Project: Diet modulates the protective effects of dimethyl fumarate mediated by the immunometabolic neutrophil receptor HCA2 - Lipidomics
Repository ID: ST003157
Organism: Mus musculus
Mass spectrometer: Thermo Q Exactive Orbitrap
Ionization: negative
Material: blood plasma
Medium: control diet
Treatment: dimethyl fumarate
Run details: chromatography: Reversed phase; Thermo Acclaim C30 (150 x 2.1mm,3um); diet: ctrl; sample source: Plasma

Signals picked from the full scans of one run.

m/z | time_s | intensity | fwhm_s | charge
847.583 | 671 | 5.6e5 | 25 | 1
584.525 | 671 | 4.1e5 | 11 | -
770.645 | 671 | 3.8e5 | 17 | -
872.604 | 671 | 3.5e5 | 17 | 1
1633.180 | 671 | 3.0e5 | 23 | 1
1017.522 | 671 | 2.3e5 | 17 | 1
699.496 | 671 | 2.2e5 | 17 | -
2418.752 | 671 | 1.6e5 | 17 | -
274.534 | 671 | 1.4e5 | 17 | -
274.646 | 671 | 1.2e5 | 15 | -
266.861 | 671 | 1.2e5 | 17 | -
581.526 | 674 | 3.5e5 | 9 | -
736.526 | 674 | 3.2e5 | 11 | -
838.556 | 674 | 2.4e5 | 34 | -
1528.130 | 674 | 2.2e5 | 23 | -
2391.745 | 674 | 2.2e5 | 17 | 1
274.422 | 674 | 1.0e5 | 12 | -
274.527 | 674 | 5.5e4 | 17 | -
2537.734 | 677 | 6.7e5 | 18 | 1
960.549 | 677 | 3.1e5 | 25 | -
1698.188 | 677 | 2.4e5 | 20 | 1
1078.768 | 677 | 1.7e5 | 12 | -
792.556 | 680 | 5.2e5 | 17 | 1
2407.710 | 680 | 5.2e5 | 9 | -
912.593 | 680 | 5.1e5 | 28 | 1
2475.695 | 680 | 3.1e5 | 11 | -
2605.724 | 680 | 3.0e5 | 14 | 1
1650.166 | 680 | 2.7e5 | 11 | -
1044.514 | 680 | 2.0e5 | 17 | -
2563.735 | 680 | 1.5e5 | 11 | 1
1578.145 | 680 | 1.4e5 | 12 | -
851.564 | 680 | 1.0e5 | 57 | -
1688.093 | 682 | 5.2e5 | 11 | 1
902.515 | 682 | 5.1e5 | 14 | 1
1756.081 | 682 | 2.4e5 | 11 | -
2542.682 | 682 | 2.2e5 | 11 | -
1758.100 | 682 | 1.6e5 | 11 | -
902.554 | 682 | 1.5e5 | 14 | -
2673.706 | 682 | 1.4e5 | 14 | 1
1742.134 | 682 | 1.4e5 | 14 | 1
981.586 | 682 | 1.3e5 | 20 | -
798.608 | 682 | 1.2e5 | 11 | -
1825.080 | 682 | 1.2e5 | 11 | -
1767.177 | 682 | 9.9e4 | 11 | -
2611.671 | 682 | 7.8e4 | 20 | -
1888.132 | 686 | 5.0e5 | 14 | 1
888.549 | 686 | 3.0e5 | 20 | 1
970.504 | 686 | 2.4e5 | 14 | 1
931.551 | 686 | 2.3e5 | 11 | -
1776.159 | 686 | 2.0e5 | 20 | 1
1594.144 | 686 | 1.9e5 | 12 | 1
872.564 | 686 | 1.7e5 | 24 | 1
915.571 | 686 | 1.5e5 | 45 | -
2742.695 | 686 | 1.3e5 | 11 | 1
1028.537 | 686 | 1.2e5 | 14 | -
1534.859 | 686 | 1.2e5 | 11 | -
1844.144 | 686 | 1.1e5 | 17 | 1
2677.693 | 686 | 8.7e4 | 11 | -
1480.888 | 686 | 7.8e4 | 20 | -
1113.498 | 686 | 7.3e4 | 17 | -
876.538 | 688 | 4.1e5 | 15 | 1
1956.122 | 688 | 2.5e5 | 17 | 1
956.540 | 688 | 2.4e5 | 17 | 1
960.596 | 688 | 2.0e5 | 15 | 1
1048.571 | 688 | 1.9e5 | 17 | 1
815.633 | 688 | 1.4e5 | 11 | -
1051.545 | 688 | 1.4e5 | 42 | 1
1662.129 | 688 | 1.2e5 | 12 | -
582.547 | 688 | 1.2e5 | 12 | -
2092.093 | 688 | 1.2e5 | 11 | 1
942.608 | 688 | 1.1e5 | 17 | -
405.190 | 688 | 1.1e5 | 47 | -
1010.596 | 688 | 1.1e5 | 17 | -
1026.530 | 688 | 9.9e4 | 14 | -
1810.113 | 688 | 9.7e4 | 14 | 1
1837.130 | 688 | 9.2e4 | 15 | -
1164.514 | 688 | 8.6e4 | 12 | -
1679.214 | 688 | 8.4e4 | 18 | -
2160.081 | 688 | 6.4e4 | 11 | -
1903.156 | 688 | 6.4e4 | 28 | -
1170.531 | 691 | 6.1e5 | 18 | 1
1238.516 | 691 | 3.4e5 | 18 | 1
990.572 | 691 | 2.5e5 | 21 | 1
1306.504 | 691 | 2.2e5 | 14 | 1
1024.527 | 691 | 1.9e5 | 18 | -
944.527 | 691 | 1.7e5 | 11 | -
2024.104 | 691 | 1.6e5 | 15 | 1
1116.561 | 691 | 1.6e5 | 18 | -
1058.559 | 691 | 1.5e5 | 18 | 1
1092.513 | 691 | 1.4e5 | 15 | -
1184.546 | 691 | 1.2e5 | 11 | -
1160.501 | 691 | 1.0e5 | 11 | -
940.556 | 691 | 8.6e4 | 34 | -
1119.532 | 691 | 8.4e4 | 47 | -
1078.583 | 691 | 8.1e4 | 11 | -
1126.547 | 691 | 7.7e4 | 12 | -
1094.513 | 691 | 7.0e4 | 11 | -
792.580 | 694 | 6.3e5 | 19 | 1
762.567 | 694 | 5.9e5 | 21 | 1
789.615 | 694 | 3.9e5 | 18 | 1
908.599 | 694 | 2.0e5 | 15 | -
1618.943 | 694 | 1.8e5 | 12 | 1
780.593 | 694 | 1.6e5 | 19 | -
702.546 | 694 | 1.3e5 | 18 | -
732.558 | 694 | 1.1e5 | 12 | -
729.595 | 694 | 9.8e4 | 12 | -
860.570 | 694 | 6.8e4 | 12 | -
1014.491 | 697 | 5.7e5 | 12 | -
1528.133 | 697 | 5.1e5 | 12 | 1
1597.124 | 697 | 3.9e5 | 12 | -
1664.108 | 697 | 3.5e5 | 12 | -
879.662 | 697 | 3.2e5 | 15 | -
1082.478 | 697 | 2.8e5 | 9 | -
889.586 | 697 | 2.4e5 | 12 | -
1508.848 | 697 | 1.3e5 | 12 | -
850.645 | 697 | 8.4e4 | 27 | -
1579.154 | 700 | 2.0e5 | 19 | -
818.534 | 700 | 1.6e5 | 12 | -
890.629 | 700 | 1.5e5 | 16 | 1
1152.560 | 700 | 1.4e5 | 19 | -
934.616 | 700 | 1.2e5 | 20 | -
1646.133 | 700 | 1.0e5 | 12 | -
1220.544 | 700 | 8.4e4 | 19 | -
788.583 | 703 | 6.2e5 | 20 | 1
1554.149 | 703 | 5.7e5 | 13 | 1
1016.585 | 703 | 5.7e5 | 17 | 1
1642.202 | 703 | 5.5e5 | 17 | 1
913.582 | 703 | 5.0e5 | 13 | -
1692.222 | 703 | 4.3e5 | 14 | 1
1622.134 | 703 | 4.2e5 | 13 | 1
758.572 | 703 | 4.2e5 | 19 | 1
886.583 | 703 | 3.5e5 | 23 | 1
1710.189 | 703 | 3.5e5 | 19 | 1
980.676 | 703 | 3.3e5 | 13 | 1
762.511 | 703 | 3.2e5 | 13 | -
1778.176 | 703 | 3.1e5 | 17 | 1
1690.121 | 703 | 3.1e5 | 13 | 1
1084.572 | 703 | 2.6e5 | 19 | 1
1666.207 | 703 | 2.2e5 | 17 | 1
1846.162 | 703 | 2.0e5 | 19 | 1
1759.107 | 703 | 1.9e5 | 9 | -
1734.193 | 703 | 1.4e5 | 26 | 1
1914.150 | 703 | 1.3e5 | 25 | 1
1826.089 | 703 | 1.3e5 | 9 | 1
728.561 | 703 | 9.4e4 | 16 | -
1022.555 | 703 | 9.0e4 | 25 | -
1871.174 | 703 | 7.9e4 | 19 | -
1982.140 | 703 | 6.7e4 | 27 | 1
1804.191 | 706 | 6.5e5 | 17 | 1
800.562 | 706 | 5.0e5 | 14 | 1
1872.177 | 706 | 3.7e5 | 17 | 1
846.580 | 706 | 3.6e5 | 19 | -
1472.883 | 706 | 3.3e5 | 14 | 1
1760.211 | 706 | 3.1e5 | 14 | 1
900.634 | 706 | 2.7e5 | 17 | 1
871.623 | 706 | 2.6e5 | 35 | -
873.601 | 706 | 2.3e5 | 19 | 1
1828.197 | 706 | 2.2e5 | 14 | 1
726.546 | 706 | 2.1e5 | 14 | -
932.602 | 706 | 2.1e5 | 19 | 1
1002.541 | 706 | 1.9e5 | 14 | -
954.570 | 706 | 1.7e5 | 23 | 1
1630.212 | 706 | 1.7e5 | 14 | 1
1896.182 | 706 | 1.7e5 | 14 | 1
1006.598 | 706 | 1.6e5 | 32 | 1
1070.528 | 706 | 1.4e5 | 17 | -
1000.590 | 706 | 1.4e5 | 16 | -
1698.199 | 706 | 1.3e5 | 14 | 1
1803.184 | 706 | 1.2e5 | 19 | -
873.671 | 706 | 1.0e5 | 14 | -
916.571 | 706 | 9.5e4 | 39 | -
1965.169 | 706 | 9.4e4 | 14 | 1
2076.143 | 706 | 9.3e4 | 24 | 1
941.591 | 706 | 9.0e4 | 27 | 1
968.623 | 706 | 8.9e4 | 16 | -
1726.182 | 706 | 7.5e4 | 18 | -
1068.578 | 706 | 7.4e4 | 17 | -
1794.173 | 706 | 7.1e4 | 24 | 1
1890.167 | 706 | 6.9e4 | 18 | -
1652.220 | 706 | 6.3e4 | 17 | 1
1120.530 | 706 | 5.9e4 | 46 | -
1586.152 | 710 | 6.3e5 | 13 | 1
978.509 | 710 | 4.6e5 | 16 | 1
1654.138 | 710 | 3.7e5 | 13 | 1
1722.123 | 710 | 3.1e5 | 13 | 1
938.610 | 710 | 2.5e5 | 32 | 1
1046.496 | 710 | 2.4e5 | 16 | 1
1791.115 | 710 | 2.1e5 | 13 | -
1940.167 | 710 | 2.0e5 | 22 | 1
2008.150 | 710 | 1.7e5 | 19 | 1
1114.482 | 710 | 1.3e5 | 15 | -
1470.874 | 710 | 1.1e5 | 18 | -
781.624 | 710 | 1.1e5 | 13 | -
1077.563 | 710 | 9.6e4 | 29 | -
1054.558 | 710 | 9.5e4 | 16 | -
1138.515 | 710 | 8.7e4 | 24 | -
1036.611 | 710 | 8.4e4 | 16 | -
1863.153 | 710 | 6.7e4 | 21 | -
1146.557 | 710 | 6.4e4 | 30 | -
1931.138 | 710 | 6.1e4 | 24 | -
1008.551 | 710 | 5.9e4 | 17 | -
1196.547 | 714 | 4.4e5 | 30 | 1
834.605 | 714 | 3.8e5 | 21 | 1
1264.533 | 714 | 2.5e5 | 30 | 1
982.555 | 714 | 1.7e5 | 27 | 1
909.639 | 714 | 1.5e5 | 24 | -
1074.587 | 714 | 1.5e5 | 32 | 1
852.539 | 714 | 1.1e5 | 13 | -
814.562 | 714 | 1.1e5 | 11 | -
1118.527 | 714 | 9.8e4 | 36 | -
1009.578 | 714 | 9.5e4 | 26 | 1
1186.515 | 714 | 7.8e4 | 30 | 1
1182.470 | 714 | 7.7e4 | 13 | -
1122.543 | 714 | 7.1e4 | 21 | -
2145.123 | 714 | 5.7e4 | 21 | -
1190.530 | 714 | 4.9e4 | 15 | -
704.562 | 716 | 6.3e5 | 17 | 1
878.554 | 716 | 2.1e5 | 14 | 1
906.586 | 716 | 2.0e5 | 14 | 1
900.553 | 716 | 1.8e5 | 16 | 1
1050.542 | 716 | 1.5e5 | 30 | -
1602.208 | 716 | 1.4e5 | 17 | 1
974.573 | 716 | 1.4e5 | 11 | -
1576.191 | 716 | 1.1e5 | 17 | 1
946.543 | 716 | 1.1e5 | 14 | -
1713.184 | 716 | 1.0e5 | 27 | -
1400.510 | 716 | 9.0e4 | 24 | -
852.576 | 716 | 9.0e4 | 55 | -
1104.523 | 716 | 7.4e4 | 20 | -
1278.549 | 716 | 6.7e4 | 24 | -
1014.531 | 716 | 6.7e4 | 13 | -
1110.549 | 716 | 6.2e4 | 20 | -
1082.522 | 716 | 4.4e4 | 11 | -
832.570 | 719 | 2.3e5 | 13 | 1
1036.532 | 719 | 1.0e5 | 16 | -
1680.223 | 719 | 9.7e4 | 13 | 1
840.659 | 719 | 8.7e4 | 11 | -
1042.561 | 719 | 7.2e4 | 16 | -
1145.552 | 719 | 7.1e4 | 24 | -
1171.535 | 719 | 6.7e4 | 23 | -
1943.153 | 719 | 6.3e4 | 13 | 1
2011.145 | 719 | 5.3e4 | 17 | -
1850.154 | 719 | 5.1e4 | 11 | -
790.676 | 719 | 4.6e4 | 16 | -
1820.171 | 719 | 4.2e4 | 11 | -
1956.149 | 719 | 3.8e4 | 11 | -
926.572 | 721 | 4.4e5 | 20 | 1
836.581 | 721 | 1.7e5 | 20 | 1
1130.530 | 721 | 1.7e5 | 20 | 1
815.633 | 721 | 1.6e5 | 16 | -
1332.523 | 721 | 1.4e5 | 29 | 1
968.543 | 721 | 1.1e5 | 16 | 1
1807.175 | 721 | 1.1e5 | 10 | -
1534.864 | 721 | 9.8e4 | 10 | 1
1748.209 | 721 | 8.7e4 | 13 | 1
1672.200 | 721 | 8.5e4 | 13 | -
916.646 | 721 | 8.2e4 | 16 | 1
1740.196 | 721 | 8.2e4 | 23 | -
1876.169 | 721 | 7.7e4 | 21 | -
1816.197 | 721 | 7.4e4 | 13 | 1
1498.902 | 721 | 7.1e4 | 11 | -
1885.187 | 721 | 5.7e4 | 11 | -
1602.850 | 721 | 4.9e4 | 10 | -
1741.177 | 721 | 4.6e4 | 13 | -
2146.111 | 721 | 4.2e4 | 16 | 1
1212.534 | 721 | 3.9e4 | 18 | -
804.615 | 721 | 3.7e4 | 10 | -
1004.586 | 724 | 5.2e5 | 16 | 1
858.586 | 724 | 4.6e5 | 18 | 1
752.563 | 724 | 3.7e5 | 13 | 1
808.588 | 724 | 3.5e5 | 16 | 1
1072.574 | 724 | 3.5e5 | 18 | 1
994.557 | 724 | 3.2e5 | 20 | 1
1062.545 | 724 | 2.5e5 | 20 | 1
1140.562 | 724 | 2.3e5 | 16 | 1
1208.550 | 724 | 1.6e5 | 18 | 1
1276.537 | 724 | 1.2e5 | 15 | 1
1266.503 | 724 | 9.7e4 | 16 | 1
674.515 | 724 | 9.1e4 | 10 | -
740.608 | 724 | 8.8e4 | 11 | -
1213.539 | 724 | 7.5e4 | 27 | -
1344.528 | 724 | 6.0e4 | 13 | 1
820.553 | 724 | 5.5e4 | 13 | -
1468.501 | 724 | 5.0e4 | 20 | -
1194.533 | 724 | 4.6e4 | 20 | -
1024.526 | 724 | 4.1e4 | 16 | -
1222.564 | 724 | 3.7e4 | 18 | -
1198.517 | 727 | 1.2e5 | 18 | 1
786.614 | 727 | 9.6e4 | 11 | -
1238.519 | 727 | 7.4e4 | 23 | -
521.496 | 727 | 6.8e4 | 13 | -
1306.505 | 727 | 4.8e4 | 23 | -
1402.477 | 727 | 4.2e4 | 13 | -
1006.533 | 727 | 3.8e4 | 13 | -
1079.533 | 727 | 3.8e4 | 16 | -
855.659 | 727 | 3.7e4 | 20 | -
792.559 | 730 | 3.5e5 | 13 | 1
818.631 | 730 | 7.4e4 | 16 | -
1280.521 | 730 | 3.8e4 | 13 | 1
836.546 | 732 | 1.7e5 | 10 | 1
768.521 | 732 | 1.6e5 | 16 | 1
904.535 | 732 | 9.2e4 | 10 | -
890.588 | 732 | 8.9e4 | 20 | -
972.525 | 732 | 7.7e4 | 10 | -
730.543 | 732 | 6.6e4 | 13 | -
836.509 | 732 | 6.5e4 | 10 | -
1334.494 | 732 | 6.5e4 | 18 | -
1589.175 | 732 | 4.8e4 | 23 | -
895.629 | 732 | 4.6e4 | 13 | -
810.602 | 732 | 4.3e4 | 10 | -
1048.515 | 734 | 5.3e5 | 13 | 1
1116.502 | 734 | 3.4e5 | 10 | 1
1184.489 | 734 | 2.0e5 | 10 | -
834.523 | 734 | 1.2e5 | 10 | -
861.544 | 734 | 1.1e5 | 13 | -
588.900 | 734 | 1.0e5 | 16 | -
902.511 | 734 | 1.0e5 | 10 | 1
520.912 | 734 | 9.9e4 | 24 | -
884.599 | 734 | 8.2e4 | 10 | 1
952.588 | 734 | 6.2e4 | 10 | -
656.888 | 734 | 5.9e4 | 13 | -
602.916 | 734 | 4.7e4 | 10 | -
452.924 | 734 | 4.3e4 | 10 | -
534.928 | 734 | 3.9e4 | 10 | -
316.948 | 734 | 3.8e4 | 13 | -
738.511 | 737 | 2.5e5 | 15 | 1
956.678 | 737 | 1.8e5 | 11 | 1
854.556 | 737 | 1.1e5 | 13 | -
971.501 | 737 | 4.9e4 | 10 | -
1048.573 | 740 | 5.4e5 | 24 | -
814.600 | 740 | 5.1e5 | 16 | 1
866.631 | 740 | 4.0e5 | 26 | 1
726.547 | 740 | 2.9e5 | 20 | 1
1112.563 | 740 | 8.8e4 | 24 | -
970.554 | 740 | 7.8e4 | 19 | -
1388.514 | 740 | 4.3e4 | 19 | -
954.510 | 743 | 6.1e5 | 16 | 1
343.995 | 743 | 4.3e5 | 168 | -
908.603 | 743 | 4.1e5 | 22 | 1
293.176 | 743 | 4.0e5 | 19 | 1
870.670 | 743 | 3.7e5 | 13 | -
780.594 | 743 | 3.6e5 | 16 | 1
1582.874 | 743 | 3.5e5 | 13 | 2
1022.498 | 743 | 3.0e5 | 19 | 1
824.665 | 743 | 2.7e5 | 13 | 1
1163.256 | 743 | 2.4e5 | 13 | -
1915.189 | 743 | 2.4e5 | 10 | 1
834.573 | 743 | 2.3e5 | 21 | 1
764.528 | 743 | 2.2e5 | 16 | -
976.590 | 743 | 2.2e5 | 24 | 1
325.185 | 743 | 2.2e5 | 30 | -
1915.688 | 743 | 2.0e5 | 10 | -
982.694 | 743 | 1.9e5 | 16 | -
1522.903 | 743 | 1.9e5 | 13 | 1
835.526 | 743 | 1.7e5 | 19 | -
1550.148 | 743 | 1.6e5 | 13 | -
1881.690 | 743 | 1.6e5 | 10 | -
808.506 | 743 | 1.5e5 | 13 | 1
896.476 | 743 | 1.5e5 | 13 | -
370.225 | 743 | 1.4e5 | 13 | -
1044.577 | 743 | 1.4e5 | 24 | 1
1902.153 | 743 | 1.3e5 | 13 | 1
370.476 | 743 | 1.3e5 | 13 | -
1752.845 | 743 | 1.3e5 | 15 | 1
1618.137 | 743 | 1.2e5 | 13 | 1
311.169 | 743 | 1.2e5 | 30 | -
1950.185 | 743 | 1.2e5 | 18 | -
378.154 | 743 | 1.1e5 | 36 | -
2416.461 | 743 | 1.0e5 | 13 | 1
870.552 | 743 | 9.5e4 | 26 | -
1231.241 | 743 | 8.8e4 | 13 | -
1333.222 | 743 | 8.5e4 | 13 | -
1503.884 | 743 | 8.5e4 | 15 | -
902.566 | 743 | 8.4e4 | 22 | -
1480.643 | 743 | 8.3e4 | 15 | 2
1482.147 | 743 | 8.2e4 | 13 | -
1544.365 | 743 | 8.2e4 | 13 | 2
756.557 | 743 | 8.0e4 | 16 | -
1687.132 | 743 | 7.9e4 | 13 | -
1158.472 | 743 | 7.6e4 | 19 | -
888.634 | 743 | 7.1e4 | 16 | -
1971.144 | 743 | 6.7e4 | 15 | -
1038.541 | 743 | 6.7e4 | 19 | -
1755.126 | 743 | 6.5e4 | 13 | -
2267.473 | 743 | 6.1e4 | 18 | -
311.202 | 743 | 5.7e4 | 29 | -
1606.835 | 743 | 5.7e4 | 20 | -
353.201 | 743 | 5.6e4 | 18 | -
1588.172 | 743 | 5.6e4 | 17 | -
1549.381 | 747 | 7.2e5 | 13 | 1
1514.885 | 747 | 6.1e5 | 13 | 2
950.614 | 747 | 4.4e5 | 21 | 1
2280.494 | 747 | 4.3e5 | 13 | 1
1684.855 | 747 | 3.9e5 | 19 | 1
1617.369 | 747 | 2.7e5 | 13 | 1
1480.698 | 747 | 2.7e5 | 16 | 1
822.604 | 747 | 2.6e5 | 19 | 1
2348.480 | 747 | 2.1e5 | 13 | 1
1562.897 | 747 | 1.8e5 | 19 | 1
1163.755 | 747 | 1.6e5 | 13 | -
